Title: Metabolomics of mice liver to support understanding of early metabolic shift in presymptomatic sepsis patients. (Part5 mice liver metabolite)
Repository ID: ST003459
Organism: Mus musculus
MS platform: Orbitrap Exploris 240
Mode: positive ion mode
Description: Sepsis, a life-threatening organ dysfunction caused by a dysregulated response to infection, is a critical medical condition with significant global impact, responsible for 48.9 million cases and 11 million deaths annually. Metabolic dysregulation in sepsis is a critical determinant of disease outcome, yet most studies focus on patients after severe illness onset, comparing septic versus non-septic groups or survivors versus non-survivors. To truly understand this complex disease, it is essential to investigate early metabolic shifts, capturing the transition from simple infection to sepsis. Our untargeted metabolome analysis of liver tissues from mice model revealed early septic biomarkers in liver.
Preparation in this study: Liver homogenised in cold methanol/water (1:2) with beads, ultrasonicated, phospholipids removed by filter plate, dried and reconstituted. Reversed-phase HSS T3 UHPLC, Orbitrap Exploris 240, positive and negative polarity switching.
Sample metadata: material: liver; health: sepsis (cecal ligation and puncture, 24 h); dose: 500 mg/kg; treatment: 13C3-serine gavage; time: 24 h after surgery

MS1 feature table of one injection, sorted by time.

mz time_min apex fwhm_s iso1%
324.190 6.85 4.1e5 6 -
668.614 6.85 3.9e5 3 -
673.361 6.85 3.1e5 3 -
884.125 6.85 2.9e5 4 122
153.091 6.85 2.7e5 5 -
832.964 6.85 2.5e5 3 -
668.113 6.86 1.0e6 3 -
667.862 6.86 6.7e5 3 124
795.065 6.86 5.5e5 3 -
795.192 6.86 4.8e5 3 -
403.255 6.86 4.3e5 6 -
890.147 6.86 3.3e5 3 142
425.237 6.86 3.3e5 5 -
809.412 6.86 3.0e5 5 -
720.044 6.86 2.3e5 3 -
172.133 6.87 1.5e6 5 -
514.335 6.87 1.4e6 3 -
521.239 6.87 1.4e6 3 56
320.161 6.87 1.3e6 3 -
571.356 6.87 1.3e6 3 31
683.380 6.87 1.2e6 3 75
350.207 6.87 1.2e6 5 19
472.313 6.87 8.5e5 3 -
652.413 6.87 7.2e5 3 -
488.813 6.87 7.1e5 3 -
155.107 6.87 7.0e5 4 -
226.141 6.87 6.8e5 4 -
741.091 6.87 5.6e5 3 108
372.190 6.87 4.5e5 5 -
883.457 6.87 4.2e5 3 -
810.421 6.87 3.9e5 3 -
173.117 6.87 3.8e5 4 -
505.949 6.87 3.6e5 3 -
491.269 6.87 2.9e5 3 -
742.088 6.87 2.8e5 3 -
645.944 6.87 2.4e5 3 -
582.659 6.88 1.2e6 3 73
575.354 6.88 1.2e6 3 -
435.215 6.88 6.0e5 3 53
413.276 6.88 5.2e5 3 -
720.723 6.88 4.5e5 4 -
387.297 6.88 4.4e5 3 -
695.371 6.88 4.3e5 4 -
708.066 6.88 3.6e5 3 88
109.101 6.88 3.4e5 7 -
807.431 6.88 3.3e5 4 -
807.181 6.88 2.8e5 4 -
758.920 6.88 2.8e5 5 -
757.144 6.89 1.3e6 3 -
756.894 6.89 1.2e6 3 103
373.245 6.89 8.5e5 5 -
594.807 6.89 8.3e5 3 -
465.269 6.89 7.5e5 3 -
736.898 6.89 7.4e5 3 -
625.373 6.89 6.6e5 3 -
781.434 6.89 5.6e5 3 -
571.319 6.89 5.5e5 3 -
737.149 6.89 5.1e5 3 -
548.811 6.89 4.8e5 3 66
761.090 6.89 4.8e5 3 128
718.721 6.89 4.7e5 3 132
781.210 6.89 4.6e5 3 -
878.732 6.89 4.0e5 3 -
703.390 6.89 3.9e5 5 -
863.476 6.89 3.1e5 3 -
708.715 6.91 1.4e6 3 109
267.132 6.91 1.3e6 3 -
200.128 6.91 1.1e6 3 -
696.870 6.91 1.0e6 3 69
316.223 6.91 7.7e5 3 -
571.068 6.91 4.4e5 3 -
389.218 6.91 3.8e5 3 -
764.406 6.91 3.7e5 14 -
703.701 6.91 3.2e5 3 -
395.226 6.91 3.0e5 3 -
763.441 6.91 2.8e5 4 -
95.085 6.91 2.8e5 9 -
822.455 6.91 1.8e5 3 -
722.421 6.92 1.1e6 3 79
331.163 6.92 7.4e5 3 -
556.758 6.92 6.2e5 3 -
811.872 6.92 6.1e5 3 -
335.137 6.92 5.9e5 3 -
696.437 6.92 4.5e5 3 -
478.264 6.92 4.3e5 3 -
764.480 6.92 4.3e5 7 -
756.397 6.92 4.1e5 7 -
653.369 6.92 2.8e5 3 -
828.267 6.92 2.7e5 5 -
679.387 6.92 2.0e5 4 -
912.430 6.92 2.0e5 3 -
489.365 6.93 1.6e6 3 -
362.211 6.93 9.0e5 3 -
687.057 6.93 5.7e5 3 -
650.350 6.93 4.9e5 3 -
811.673 6.93 4.8e5 3 -
812.072 6.93 4.1e5 3 -
374.229 6.93 4.1e5 7 -
648.006 6.93 3.8e5 3 -
72.081 6.93 3.6e5 7 -
536.316 6.93 2.7e5 3 -
843.022 6.93 2.5e5 3 -
239.149 6.93 2.0e5 21 -
364.221 6.94 1.5e6 3 -
863.431 6.94 1.2e6 3 113
463.726 6.94 9.1e5 3 -
421.243 6.94 8.1e5 3 -
665.380 6.94 8.1e5 2 -
340.163 6.94 6.7e5 3 -
831.459 6.94 5.7e5 3 78
832.128 6.94 5.4e5 3 82
690.046 6.94 5.3e5 3 -
575.337 6.94 5.2e5 3 98
734.420 6.94 5.0e5 3 -
725.635 6.94 4.2e5 3 70
717.403 6.94 3.8e5 4 -
725.385 6.94 2.9e5 3 -
647.365 6.94 2.7e5 8 -
842.773 6.94 2.1e5 5 -
766.168 6.94 1.9e5 5 -
733.084 6.95 1.8e6 3 121
586.322 6.95 1.3e6 2 -
343.165 6.95 1.1e6 5 -
540.213 6.95 1.0e6 3 -
539.979 6.95 9.9e5 2 -
808.964 6.95 9.8e5 3 78
276.181 6.95 9.7e5 3 -
360.213 6.95 9.5e5 3 -
662.856 6.95 8.9e5 3 84
541.820 6.95 7.6e5 2 62
812.422 6.95 7.5e5 3 122
878.480 6.95 7.1e5 4 -
435.260 6.95 6.3e5 4 -
332.218 6.95 5.4e5 5 -
735.160 6.95 5.1e5 3 -
747.608 6.95 4.8e5 3 -
734.910 6.95 4.8e5 3 64
760.950 6.95 4.6e5 3 -
530.302 6.95 4.6e5 3 -
934.513 6.95 3.8e5 3 -
640.089 6.95 3.8e5 3 -
740.413 6.95 3.3e5 4 -
747.411 6.95 3.2e5 3 -
227.175 6.95 3.0e5 3 -
813.423 6.95 2.8e5 3 -
408.250 6.95 2.6e5 6 -
84.960 6.95 2.4e5 76 -
503.228 6.95 2.1e5 3 -
853.452 6.95 1.9e5 3 -
498.804 6.95 1.9e5 3 -
768.702 6.96 1.3e6 3 149
615.364 6.96 9.1e5 3 -
615.564 6.96 8.1e5 3 -
615.765 6.96 5.5e5 3 -
702.649 6.96 4.3e5 3 -
934.758 6.96 3.3e5 3 -
734.659 6.96 3.1e5 3 -
607.387 6.96 3.0e5 3 -
115.075 6.96 2.2e5 9 -
301.153 6.97 1.6e6 3 -
798.415 6.97 1.3e6 3 72
180.102 6.97 1.2e6 3 -
798.165 6.97 9.3e5 3 138
933.347 6.97 8.4e5 4 -
933.466 6.97 8.0e5 2 -
435.207 6.97 5.7e5 3 -
933.227 6.97 5.4e5 3 -
391.177 6.97 5.4e5 3 -
933.584 6.97 5.3e5 3 -
689.351 6.97 2.2e5 3 -
536.338 6.98 1.2e6 3 52
415.292 6.98 1.2e6 4 19
346.234 6.98 1.0e6 3 -
350.208 6.98 9.8e5 3 -
639.847 6.98 7.7e5 3 -
514.324 6.98 7.0e5 3 -
933.287 6.98 6.9e5 3 -
401.262 6.98 6.8e5 3 -
771.402 6.98 6.1e5 3 -
696.647 6.98 5.5e5 3 -
719.427 6.98 4.8e5 3 87
437.240 6.98 4.3e5 3 -
437.274 6.98 3.7e5 3 -
618.888 6.99 1.3e6 3 67
902.291 6.99 1.1e6 3 -
320.207 6.99 1.0e6 3 -
765.172 6.99 6.6e5 4 -
767.549 6.99 5.7e5 3 -
828.685 6.99 5.6e5 5 -
708.660 6.99 5.4e5 4 -
709.304 6.99 4.5e5 3 -
765.016 6.99 4.1e5 3 -
828.433 6.99 4.0e5 13 106
506.296 6.99 3.8e5 3 -
661.880 6.99 3.1e5 5 -
901.839 7.00 2.1e6 3 -
708.946 7.00 2.1e6 3 -
618.099 7.00 2.0e6 3 91
902.110 7.00 1.9e6 3 -
827.269 7.00 1.9e6 3 -
709.018 7.00 1.7e6 3 -
763.096 7.00 1.6e6 3 -
708.803 7.00 1.6e6 3 -
366.237 7.00 1.5e6 3 -
901.747 7.00 1.5e6 3 -
763.709 7.00 1.4e6 3 -
826.603 7.00 1.4e6 3 -
902.200 7.00 1.3e6 3 -
823.796 7.00 1.3e6 3 160
709.161 7.00 1.3e6 3 -
708.732 7.00 1.1e6 3 -
709.090 7.00 9.2e5 3 -
901.656 7.00 9.1e5 3 -
902.384 7.00 8.9e5 3 -
767.473 7.00 7.5e5 3 -
826.519 7.00 7.5e5 3 -
763.786 7.00 7.3e5 3 43
831.426 7.00 6.7e5 3 -
213.160 7.00 6.3e5 3 -
763.022 7.00 5.3e5 3 -
557.283 7.00 4.6e5 4 62
763.864 7.00 4.4e5 3 -
764.939 7.00 4.4e5 3 -
831.262 7.00 4.2e5 3 -
828.518 7.00 4.1e5 3 -
767.323 7.00 3.7e5 3 -
826.436 7.00 3.2e5 7 -
704.658 7.00 2.4e5 4 -
570.847 7.02 1.4e6 3 71
417.250 7.02 8.2e5 3 -
522.625 7.02 7.0e5 3 137
753.406 7.02 5.8e5 3 65
625.356 7.02 5.5e5 3 -
625.606 7.02 5.3e5 3 -
423.275 7.02 5.3e5 3 -
767.394 7.02 5.1e5 3 -
846.094 7.02 4.7e5 3 -
760.017 7.02 4.0e5 3 -
626.392 7.02 3.6e5 3 -
753.655 7.02 3.6e5 3 -
761.900 7.02 3.3e5 3 -
197.078 7.02 3.2e5 3 -
648.369 7.02 2.2e5 3 -
627.751 7.03 1.5e6 4 -
522.792 7.03 1.0e6 3 59
563.809 7.03 8.0e5 3 -
227.212 7.03 6.6e5 3 -
747.220 7.03 6.2e5 3 -
747.421 7.03 5.2e5 3 -
789.184 7.03 5.2e5 4 -
845.693 7.03 5.0e5 3 -
831.345 7.03 4.1e5 3 99
752.411 7.03 3.9e5 5 75
797.164 7.03 3.8e5 3 122
317.125 7.03 3.5e5 5 -
675.379 7.03 3.4e5 3 -
704.911 7.03 2.9e5 3 -
797.414 7.03 2.5e5 5 -
758.400 7.03 1.9e5 3 -
847.451 7.04 1.9e6 3 135
629.752 7.04 1.8e6 3 38
525.128 7.04 8.9e5 3 80
778.766 7.04 8.8e5 3 -
509.074 7.04 7.7e5 3 -
508.873 7.04 7.2e5 3 -
662.824 7.04 6.7e5 2 -
445.288 7.04 6.7e5 3 -
441.308 7.04 6.1e5 3 -
486.771 7.04 4.8e5 3 -
801.412 7.04 4.0e5 3 -
463.290 7.04 2.8e5 3 -
736.865 7.04 2.8e5 3 -
786.939 7.05 1.8e6 4 74
630.354 7.05 1.7e6 4 -
672.374 7.05 1.5e6 3 38
790.449 7.05 1.0e6 3 -
593.087 7.05 1.0e6 3 -
630.554 7.05 9.9e5 4 -
398.208 7.05 8.2e5 5 -
593.338 7.05 7.9e5 3 -
525.295 7.05 6.5e5 3 -
790.780 7.05 6.3e5 3 -
203.121 7.05 5.9e5 3 -
524.961 7.05 3.9e5 4 -
774.778 7.05 3.7e5 3 -
792.683 7.05 3.3e5 3 -
793.421 7.05 3.0e5 3 -
774.403 7.05 2.9e5 3 -
800.921 7.05 2.4e5 3 -
707.583 7.05 1.9e5 3 -
512.345 7.06 8.3e5 3 -
451.255 7.06 8.1e5 3 -
735.408 7.06 3.5e5 3 71
378.239 7.06 3.4e5 5 -
141.091 7.06 2.2e5 5 -
311.143 7.07 1.7e6 3 -
708.361 7.07 1.3e6 3 111
582.335 7.07 1.2e6 3 67
449.276 7.07 1.1e6 4 -
697.415 7.07 7.0e5 3 91
346.234 7.07 6.9e5 3 -
467.302 7.07 6.5e5 3 -
677.132 7.07 5.6e5 3 -
676.630 7.07 3.4e5 3 -
868.460 7.07 3.4e5 3 -
325.222 7.07 3.3e5 4 -
707.389 7.07 3.2e5 5 -
658.792 7.08 2.1e6 3 -
769.243 7.08 1.1e6 3 77
835.965 7.08 7.7e5 4 68
827.982 7.08 7.1e5 3 -
676.881 7.08 6.1e5 4 70
706.559 7.08 6.1e5 3 -
856.455 7.08 4.0e5 4 -
796.919 7.08 4.0e5 6 -
868.605 7.08 3.5e5 3 -
839.997 7.08 3.2e5 3 -
772.425 7.08 3.2e5 5 -
796.672 7.08 2.9e5 3 -
611.250 7.09 1.7e6 3 -
770.610 7.09 1.3e6 3 -
769.426 7.09 1.3e6 3 -
769.335 7.09 1.2e6 3 -
769.516 7.09 1.1e6 3 -
770.428 7.09 1.0e6 3 -
870.068 7.09 9.9e5 3 -
845.966 7.09 9.8e5 4 93
769.060 7.09 9.4e5 3 -
846.065 7.09 9.4e5 3 51
846.266 7.09 8.9e5 3 -
836.217 7.09 8.3e5 3 -
846.166 7.09 8.3e5 3 63
770.700 7.09 8.1e5 2 -
827.436 7.09 7.8e5 4 79
870.267 7.09 7.8e5 3 -
769.607 7.09 7.7e5 3 -
654.730 7.09 7.5e5 3 128
828.232 7.09 6.9e5 3 -
769.882 7.09 6.8e5 2 -
489.315 7.09 6.8e5 3 -
870.668 7.09 6.7e5 2 -
848.168 7.09 6.0e5 3 -
768.970 7.09 5.5e5 3 -
769.700 7.09 5.5e5 3 -
823.434 7.09 5.5e5 3 123
771.336 7.09 5.3e5 5 -
705.307 7.09 5.1e5 3 -
705.057 7.09 5.0e5 3 113
661.194 7.09 4.8e5 3 -
823.684 7.09 4.8e5 3 -
939.851 7.09 4.7e5 3 -
940.073 7.09 4.6e5 3 -
706.058 7.09 4.2e5 3 189
825.992 7.09 4.0e5 5 -
847.772 7.09 3.9e5 3 -
756.423 7.09 3.5e5 4 -
723.150 7.09 3.4e5 4 -
855.444 7.09 3.3e5 6 -
471.258 7.09 3.2e5 3 -
718.720 7.09 3.2e5 5 79
749.264 7.09 3.0e5 3 -
832.721 7.09 1.9e5 4 -
845.867 7.10 1.2e6 3 58
770.517 7.10 1.1e6 3 -
86.096 7.10 9.5e5 5 -
870.469 7.10 8.4e5 3 -
769.153 7.10 8.3e5 4 67
684.131 7.10 6.8e5 3 -
511.328 7.10 6.7e5 3 -
834.432 7.10 6.4e5 3 -
770.970 7.10 5.6e5 3 -
825.213 7.10 5.3e5 3 -
846.568 7.10 4.7e5 3 102
621.394 7.10 4.4e5 3 -
771.064 7.10 4.4e5 5 -
852.453 7.10 2.6e5 5 -
753.411 7.12 1.9e6 3 80
241.204 7.12 1.8e6 3 -
566.298 7.12 1.4e6 3 -
473.279 7.12 1.0e6 3 -
752.677 7.12 4.3e5 3 -
785.440 7.12 3.9e5 3 -
706.141 7.12 3.7e5 5 -
167.107 7.12 3.2e5 4 -
785.188 7.12 2.8e5 3 -
629.083 7.12 2.7e5 3 -
185.117 7.12 2.0e5 6 -
861.311 7.13 1.8e6 3 -
860.911 7.13 1.7e6 3 -
717.427 7.13 1.4e6 3 -
517.396 7.13 1.4e6 4 32
861.513 7.13 1.2e6 3 -
698.908 7.13 1.1e6 3 59
758.275 7.13 1.1e6 3 92
615.368 7.13 1.1e6 3 -
146.118 7.13 1.1e6 5 -
615.511 7.13 1.1e6 3 -
615.224 7.13 9.8e5 3 -
758.107 7.13 9.1e5 3 126
860.712 7.13 7.4e5 5 -
